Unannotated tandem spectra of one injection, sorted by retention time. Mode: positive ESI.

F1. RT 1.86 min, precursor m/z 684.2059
181.018 <3>; 221.063 <4>; 281.163 <3>; 284.995 <4>; 341.037 <14>; 355.170 <14>; 415.104 <5>; 427.438 <3>; 428.086 <5>; 429.174 <100>; 445.280 <10>; 489.430 <3>; 527.953 <7>; 562.985 <6>; 566.694 <7>; 586.260 <4>; 599.515 <5>; 612.983 <13>; 624.273 <6>; 639.797 <3>; 640.398 <4>; 648.434 <5>; 654.665 <3>; 656.691 <8>; 658.523 <4>; 665.841 <5>; 667.091 <17>

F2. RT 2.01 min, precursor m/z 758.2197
221.086 <10>; 264.999 <19>; 281.115 <100>; 298.955 <9>; 355.129 <31>; 365.979 <4>; 429.048 <74>; 503.172 <27>; 618.841 <5>; 638.426 <6>; 672.819 <5>; 684.681 <6>; 739.775 <9>

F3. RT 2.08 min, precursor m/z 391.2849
113.031 <24>; 148.938 <100>; 166.971 <16>; 261.078 <12>; 279.089 <79>; 328.837 <3>; 373.183 <5>

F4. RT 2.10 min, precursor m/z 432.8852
85.092 <7>; 92.990 <8>; 98.952 <4>; 124.055 <8>; 151.079 <6>; 155.147 <13>; 181.029 <15>; 210.950 <27>; 224.167 <3>; 245.777 <3>; 251.238 <4>; 279.111 <14>; 293.242 <8>; 312.008 <7>; 318.903 <12>; 320.284 <13>; 320.937 <75>; 322.959 <81>; 324.081 <11>; 332.914 <5>; 340.929 <5>; 343.191 <6>; 343.932 <12>; 351.288 <12>; 369.305 <4>; 370.205 <7>; 373.059 <46>; 381.291 <6>; 389.162 <11>; 389.930 <6>; 396.828 <6>; 402.096 <4>; 414.408 <21>; 415.358 <100>; 416.356 <41>; 424.004 <15>

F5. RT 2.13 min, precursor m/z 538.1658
281.131 <9>; 283.203 <19>; 301.057 <3>; 311.033 <4>; 439.116 <5>; 503.929 <6>; 505.223 <33>; 520.245 <19>; 521.210 <100>

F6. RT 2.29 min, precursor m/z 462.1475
199.153 <5>; 297.159 <4>; 328.872 <3>; 332.255 <3>; 357.259 <4>; 365.271 <6>; 373.042 <3>; 376.825 <8>; 390.248 <3>; 399.329 <12>; 401.985 <8>; 416.908 <4>; 417.983 <9>; 418.843 <4>; 437.000 <3>; 440.116 <5>; 444.104 <17>; 445.182 <100>; 446.408 <10>

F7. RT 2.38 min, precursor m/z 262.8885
134.994 <7>; 161.149 <5>; 193.023 <13>; 203.176 <28>; 204.951 <6>; 207.156 <29>; 217.161 <22>; 217.901 <15>; 233.172 <6>; 235.196 <5>; 240.895 <8>; 244.170 <18>; 245.247 <100>; 246.222 <7>

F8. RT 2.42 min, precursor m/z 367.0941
151.158 <7>; 164.973 <4>; 233.167 <4>; 241.204 <7>; 257.230 <6>; 305.156 <4>; 306.978 <10>; 309.050 <100>; 322.043 <7>; 323.197 <7>; 325.046 <4>; 340.152 <35>; 349.419 <8>

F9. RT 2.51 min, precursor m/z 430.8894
138.175 <5>; 164.947 <5>; 170.111 <3>; 173.069 <4>; 181.132 <4>; 208.967 <17>; 210.986 <5>; 263.099 <3>; 298.169 <9>; 311.181 <9>; 315.204 <4>; 316.265 <6>; 319.010 <46>; 320.978 <100>; 321.705 <7>; 323.087 <4>; 333.020 <9>; 341.111 <6>; 342.045 <5>; 343.156 <28>; 354.192 <5>; 356.195 <4>; 366.260 <4>; 371.110 <14>; 371.786 <5>; 372.917 <6>; 385.130 <16>; 386.307 <5>; 387.357 <7>; 399.267 <4>; 412.692 <8>; 413.298 <13>; 421.768 <3>; 422.815 <9>

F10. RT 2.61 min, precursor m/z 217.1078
70.068 <4>; 72.058 <4>; 154.907 <40>; 157.058 <11>; 158.061 <18>; 173.028 <54>; 175.966 <9>; 184.959 <11>; 199.046 <100>; 200.007 <18>

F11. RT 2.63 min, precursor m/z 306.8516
148.987 <6>; 153.112 <14>; 160.968 <4>; 167.081 <6>; 172.044 <25>; 177.018 <5>; 187.199 <6>; 189.043 <4>; 209.003 <6>; 216.221 <12>; 218.226 <3>; 223.261 <3>; 225.005 <8>; 232.889 <9>; 243.235 <17>; 245.180 <10>; 247.109 <6>; 248.274 <5>; 249.247 <12>; 251.174 <45>; 260.118 <11>; 261.165 <26>; 263.171 <23>; 266.113 <21>; 271.247 <7>; 274.214 <12>; 278.179 <6>; 279.299 <7>; 284.074 <8>; 287.205 <5>; 288.213 <55>; 289.307 <100>; 290.195 <20>

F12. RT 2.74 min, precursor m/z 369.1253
113.988 <4>; 160.020 <100>; 161.010 <65>; 161.994 <65>; 208.084 <21>; 209.080 <18>; 210.067 <4>; 232.084 <4>; 233.082 <5>; 234.045 <4>; 336.155 <23>; 337.131 <15>

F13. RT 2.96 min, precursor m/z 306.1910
90.005 <6>; 97.065 <9>; 114.897 <6>; 115.075 <13>; 126.060 <5>; 169.085 <7>; 174.039 <100>; 195.139 <9>; 260.164 <11>; 282.337 <7>; 288.163 <9>; 302.972 <6>; 303.962 <6>

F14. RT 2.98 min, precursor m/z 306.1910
97.110 <9>; 98.977 <6>; 101.058 <15>; 115.012 <44>; 125.014 <32>; 131.098 <6>; 137.003 <7>; 143.140 <28>; 153.010 <7>; 163.141 <11>; 165.108 <8>; 169.056 <14>; 173.030 <6>; 181.172 <4>; 187.239 <6>; 189.066 <12>; 193.118 <6>; 208.133 <5>; 215.083 <22>; 225.170 <7>; 231.252 <7>; 232.122 <49>; 232.986 <4>; 241.828 <7>; 243.076 <78>; 245.114 <6>; 246.152 <7>; 250.128 <7>; 251.107 <74>; 260.275 <13>; 261.109 <48>; 271.160 <10>; 274.197 <9>; 278.234 <9>; 288.200 <100>; 289.155 <69>

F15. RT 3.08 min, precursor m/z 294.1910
57.006 <3>; 99.024 <8>; 100.985 <41>; 113.131 <6>; 121.010 <15>; 123.040 <54>; 130.977 <10>; 141.029 <4>; 181.088 <42>; 220.146 <37>; 231.039 <89>; 249.187 <3>; 258.255 <6>; 259.262 <5>; 275.170 <5>; 276.171 <100>; 277.259 <16>

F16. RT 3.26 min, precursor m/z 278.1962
96.063 <24>; 106.066 <30>; 109.990 <30>; 129.057 <21>; 146.076 <33>; 146.098 <73>; 147.077 <75>; 147.844 <17>; 164.096 <21>; 195.109 <19>; 203.142 <18>; 211.112 <34>; 212.091 <87>; 212.115 <100>; 212.142 <22>; 212.163 <40>; 213.761 <18>; 220.137 <87>; 231.013 <20>; 232.189 <35>; 260.142 <21>

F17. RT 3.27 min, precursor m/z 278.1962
95.078 <4>; 115.127 <5>; 124.974 <6>; 128.961 <3>; 143.049 <4>; 160.084 <3>; 164.050 <7>; 176.080 <6>; 179.086 <4>; 181.032 <21>; 190.238 <7>; 191.146 <13>; 202.040 <4>; 204.100 <11>; 205.208 <4>; 210.203 <4>; 211.972 <50>; 213.057 <15>; 215.051 <100>; 217.117 <3>; 218.159 <20>; 219.267 <11>; 220.172 <6>; 221.108 <17>; 231.219 <4>; 235.164 <3>; 243.095 <4>; 246.218 <9>; 260.120 <32>; 261.197 <17>

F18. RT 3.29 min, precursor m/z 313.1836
107.068 <41>; 121.084 <92>; 122.091 <4>; 123.099 <8>; 135.099 <4>; 165.110 <21>; 167.089 <15>; 175.131 <4>; 179.126 <14>; 181.084 <6>; 181.105 <14>; 181.141 <15>; 239.147 <36>; 239.183 <8>; 253.199 <3>; 313.184 <100>

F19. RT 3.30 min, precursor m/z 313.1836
107.025 <28>; 121.008 <100>; 122.000 <5>; 123.007 <7>; 135.017 <6>; 165.098 <26>; 167.081 <16>; 175.091 <7>; 179.101 <20>; 181.047 <41>; 195.108 <6>; 221.211 <5>; 239.143 <63>; 253.191 <10>

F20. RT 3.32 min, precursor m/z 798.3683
204.103 <8>; 205.104 <100>; 271.133 <11>; 337.162 <11>

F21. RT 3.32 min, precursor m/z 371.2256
107.068 <57>; 121.084 <100>; 123.099 <7>; 161.115 <6>; 165.110 <43>; 167.089 <16>; 175.131 <3>; 179.126 <54>; 181.105 <5>; 181.141 <10>; 223.152 <10>; 237.167 <11>; 239.147 <20>; 239.183 <9>; 297.189 <27>; 297.225 <7>; 311.240 <4>; 371.227 <55>

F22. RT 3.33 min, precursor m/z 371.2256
107.051 <38>; 121.028 <79>; 123.103 <5>; 161.168 <5>; 163.044 <4>; 165.102 <41>; 167.062 <13>; 175.101 <5>; 177.180 <4>; 179.115 <68>; 181.099 <13>; 193.176 <5>; 197.048 <4>; 221.204 <4>; 223.146 <14>; 237.177 <30>; 239.156 <44>; 253.192 <3>; 255.162 <6>; 279.170 <5>; 283.151 <5>; 297.207 <100>; 305.261 <3>; 311.277 <20>

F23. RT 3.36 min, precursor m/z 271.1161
107.068 <11>; 121.084 <19>; 122.091 <4>; 123.042 <19>; 123.099 <17>; 125.021 <10>; 136.107 <8>; 137.058 <10>; 139.074 <19>; 139.094 <18>; 165.110 <19>; 167.089 <5>; 179.126 <17>; 181.083 <2>; 181.105 <12>; 197.079 <77>; 197.115 <10>; 197.136 <12>; 205.081 <3>; 205.104 <22>; 239.146 <9>; 271.115 <100>

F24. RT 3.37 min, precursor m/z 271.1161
107.066 <5>; 120.988 <13>; 123.072 <18>; 124.968 <6>; 136.082 <12>; 136.978 <26>; 139.006 <33>; 165.042 <8>; 167.065 <5>; 179.076 <26>; 181.036 <11>; 183.073 <3>; 197.057 <100>; 205.046 <70>; 206.053 <4>; 211.113 <6>; 239.131 <8>; 253.102 <7>

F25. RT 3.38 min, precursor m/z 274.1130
211.237 <5>; 239.174 <33>; 256.250 <13>; 257.139 <100>

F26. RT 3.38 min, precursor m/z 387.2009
107.068 <64>; 121.083 <81>; 123.042 <45>; 123.099 <33>; 124.107 <13>; 135.099 <19>; 137.057 <34>; 139.075 <8>; 139.093 <9>; 163.131 <8>; 165.110 <44>; 167.088 <25>; 179.104 <8>; 179.126 <60>; 181.084 <80>; 181.105 <49>; 181.141 <47>; 183.063 <48>; 195.099 <100>; 195.120 <25>; 195.155 <15>; 197.079 <38>; 197.116 <7>; 223.151 <14>; 237.109 <8>; 237.167 <18>; 239.146 <77>; 239.183 <29>; 253.142 <27>; 255.121 <78>; 255.177 <22>; 295.210 <23>; 297.187 <9>; 313.161 <68>; 313.182 <52>; 313.220 <31>

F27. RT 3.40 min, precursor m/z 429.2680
98.984 <48>; 107.068 <44>; 121.083 <93>; 123.099 <9>; 147.097 <3>; 149.044 <13>; 161.115 <5>; 163.131 <6>; 165.110 <75>; 167.090 <7>; 179.126 <100>; 181.103 <4>; 181.140 <4>; 208.953 <8>; 219.159 <5>; 220.972 <3>; 221.136 <5>; 221.171 <3>; 223.152 <20>; 237.168 <40>; 239.146 <11>; 239.183 <7>; 251.835 <3>; 252.155 <4>; 257.791 <4>; 281.193 <14>; 295.210 <8>; 297.188 <13>; 297.224 <5>; 324.846 <4>; 341.018 <13>; 355.231 <23>; 359.029 <16>; 362.830 <4>; 369.279 <4>; 429.270 <23>

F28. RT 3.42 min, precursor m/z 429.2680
107.075 <13>; 120.993 <51>; 135.002 <8>; 161.077 <7>; 165.062 <41>; 179.070 <81>; 181.126 <12>; 193.059 <7>; 209.215 <13>; 221.108 <9>; 223.140 <26>; 237.171 <42>; 239.148 <13>; 251.195 <9>; 255.214 <15>; 270.286 <7>; 291.229 <11>; 293.294 <12>; 295.286 <49>; 297.208 <30>; 299.199 <10>; 313.234 <17>; 318.953 <54>; 323.265 <6>; 337.288 <12>; 337.898 <8>; 341.059 <71>; 341.986 <22>; 351.193 <8>; 355.265 <100>; 359.161 <19>; 369.390 <18>; 397.091 <15>; 400.257 <11>; 411.414 <8>; 416.284 <9>

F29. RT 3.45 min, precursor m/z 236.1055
97.088 <11>; 138.128 <1>; 150.031 <1>; 177.055 <2>; 178.063 <22>; 179.107 <2>; 219.102 <24>; 236.105 <100>

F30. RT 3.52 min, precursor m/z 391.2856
71.094 <10>; 113.047 <25>; 148.965 <100>; 167.135 <18>; 261.198 <15>; 279.125 <82>; 327.044 <4>; 373.453 <3>; 374.436 <4>

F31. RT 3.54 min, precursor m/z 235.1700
96.112 <4>; 97.057 <9>; 113.139 <5>; 175.112 <8>; 179.154 <26>; 186.961 <5>; 189.048 <5>; 191.228 <13>; 207.109 <3>; 217.231 <66>; 218.130 <5>; 219.137 <100>

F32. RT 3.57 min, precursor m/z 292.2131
121.118 <6>; 133.067 <9>; 146.075 <4>; 188.185 <7>; 189.086 <21>; 190.246 <7>; 204.194 <22>; 211.195 <10>; 226.182 <9>; 229.202 <11>; 232.251 <11>; 237.195 <3>; 247.213 <100>; 248.200 <6>; 260.218 <13>

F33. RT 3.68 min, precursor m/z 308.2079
99.088 <7>; 101.089 <31>; 112.980 <19>; 125.964 <14>; 127.081 <20>; 127.869 <9>; 133.111 <11>; 138.013 <24>; 145.107 <18>; 159.055 <18>; 173.088 <6>; 174.173 <40>; 177.170 <42>; 190.184 <14>; 204.239 <10>; 209.904 <54>; 232.174 <8>; 241.166 <7>; 245.244 <61>; 248.276 <8>; 252.172 <8>; 262.936 <29>; 272.286 <13>; 276.308 <39>; 280.325 <5>; 290.226 <100>; 291.309 <59>; 291.973 <45>

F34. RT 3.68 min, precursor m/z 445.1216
177.923 <3>; 280.180 <7>; 314.244 <12>; 341.082 <8>; 352.123 <3>; 385.123 <3>; 400.355 <6>; 427.153 <4>; 428.354 <11>; 429.117 <100>; 436.923 <51>

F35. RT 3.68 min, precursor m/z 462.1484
171.147 <4>; 281.079 <3>; 297.241 <7>; 330.333 <4>; 331.284 <33>; 417.273 <3>; 431.775 <5>; 444.330 <17>; 445.174 <100>

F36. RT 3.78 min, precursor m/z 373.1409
142.084 <6>; 166.051 <6>; 194.083 <6>; 214.105 <100>; 241.116 <9>; 295.163 <77>; 373.140 <51>

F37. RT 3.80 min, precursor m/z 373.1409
171.159 <4>; 173.168 <5>; 214.060 <91>; 241.160 <6>; 285.180 <3>; 295.152 <100>; 327.191 <8>; 328.177 <12>; 329.133 <4>; 341.240 <4>; 355.313 <7>; 356.247 <5>

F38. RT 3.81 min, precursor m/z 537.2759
100.955 <4>; 102.006 <4>; 149.045 <15>; 178.102 <34>; 179.105 <6>; 194.076 <100>; 195.080 <41>; 217.113 <6>; 240.211 <5>; 242.986 <4>; 281.052 <21>; 282.052 <17>; 299.062 <11>; 300.060 <16>; 328.934 <5>; 355.818 <5>; 408.398 <5>; 459.163 <6>

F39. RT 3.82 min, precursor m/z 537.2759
171.155 <4>; 201.171 <4>; 277.304 <4>; 281.066 <7>; 282.142 <21>; 299.035 <4>; 330.186 <5>; 333.232 <7>; 337.362 <4>; 356.131 <6>; 365.437 <6>; 366.152 <4>; 367.233 <3>; 372.226 <41>; 376.270 <6>; 378.225 <12>; 388.394 <7>; 390.209 <4>; 402.339 <4>; 406.168 <20>; 407.179 <4>; 424.228 <5>; 459.237 <5>; 461.428 <8>; 474.340 <4>; 476.184 <4>; 477.432 <5>; 479.391 <8>; 495.061 <5>; 503.706 <10>; 504.345 <44>; 519.317 <23>; 520.196 <100>; 521.236 <4>; 526.477 <18>; 528.680 <21>

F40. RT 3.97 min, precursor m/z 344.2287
100.065 <8>; 123.064 <6>; 124.128 <4>; 138.161 <4>; 139.115 <12>; 140.105 <9>; 162.079 <5>; 181.042 <5>; 183.060 <3>; 187.030 <4>; 195.166 <6>; 197.075 <4>; 211.270 <9>; 214.098 <5>; 223.758 <6>; 226.944 <4>; 232.157 <4>; 238.282 <4>; 242.166 <3>; 255.109 <8>; 256.187 <8>; 257.215 <4>; 270.320 <23>; 271.157 <28>; 273.233 <3>; 281.225 <16>; 284.248 <3>; 299.234 <41>; 309.343 <4>; 311.175 <6>; 312.359 <6>; 314.209 <4>; 315.920 <9>; 326.207 <14>; 327.326 <100>

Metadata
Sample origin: Homo sapiens
Instrument: LTQ Orbitrap Velos
Method: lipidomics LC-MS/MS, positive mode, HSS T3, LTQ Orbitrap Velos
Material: primary lung fibroblasts
Treatment: icMERS-CoV infection
Time: 36 h
Project: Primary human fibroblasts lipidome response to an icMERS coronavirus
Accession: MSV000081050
